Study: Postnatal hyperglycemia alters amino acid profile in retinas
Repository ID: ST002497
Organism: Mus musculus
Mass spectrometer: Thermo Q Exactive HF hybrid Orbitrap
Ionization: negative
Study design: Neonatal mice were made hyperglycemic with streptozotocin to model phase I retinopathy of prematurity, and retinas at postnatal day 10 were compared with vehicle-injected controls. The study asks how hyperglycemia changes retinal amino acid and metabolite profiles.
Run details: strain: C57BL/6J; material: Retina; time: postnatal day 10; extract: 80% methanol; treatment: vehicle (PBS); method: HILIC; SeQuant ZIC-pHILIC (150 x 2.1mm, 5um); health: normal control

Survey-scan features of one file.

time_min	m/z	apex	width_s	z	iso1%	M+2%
13.09	72.992	6.8e4	15	-	-	-
13.09	154.995	4.4e4	9	-	-	-
13.09	349.022	4.0e4	11	-	-	-
13.09	252.973	3.8e4	11	-	-	-
13.09	266.958	3.4e4	11	-	-	-
13.09	237.980	2.7e4	12	-	-	-
13.09	308.992	2.7e4	13	-	-	-
13.09	632.782	2.3e4	16	-	-	-
13.12	303.012	3.6e4	12	-	-	-
13.12	534.805	3.3e4	25	-	-	-
13.12	365.012	1.7e4	11	-	-	-
13.14	114.981	3.7e4	12	-	-	-
13.14	255.075	2.7e4	15	-	-	-
13.14	89.008	1.8e4	8	-	-	-
13.14	89.039	1.8e4	19	-	-	-
13.14	94.963	1.7e4	9	-	-	-
13.16	133.042	1.2e5	19	-	-	-
13.16	434.864	3.7e4	40	-	-	-
13.16	308.968	2.9e4	22	-	-	-
13.16	454.838	2.9e4	26	-	-	-
13.16	272.947	2.6e4	16	-	-	-
13.16	330.870	1.9e4	30	-	-	-
13.18	543.030	2.8e4	14	-	-	-
13.18	225.984	2.3e4	16	-	-	-
13.18	630.818	2.0e4	9	-	-	-
13.18	442.052	1.9e4	11	-	-	-
13.20	387.117	4.1e4	14	-	-	-
13.20	193.034	2.5e4	42	-	-	-
13.23	387.010	1.2e5	15	1	11	-
13.23	532.841	3.5e4	27	-	-	-
13.23	197.894	2.0e4	10	-	-	-
13.23	662.989	1.8e4	11	-	-	-
13.25	196.894	1.6e5	10	-	-	-
13.25	505.988	1.5e5	23	-	-	-
13.25	194.936	1.4e5	32	-	-	-
13.25	96.986	9.1e4	12	-	-	-
13.25	165.018	6.3e4	17	1	15	-
13.25	484.987	1.8e4	13	-	-	-
13.30	610.166	4.3e4	15	1	22	-
13.30	274.141	3.5e4	21	-	-	-
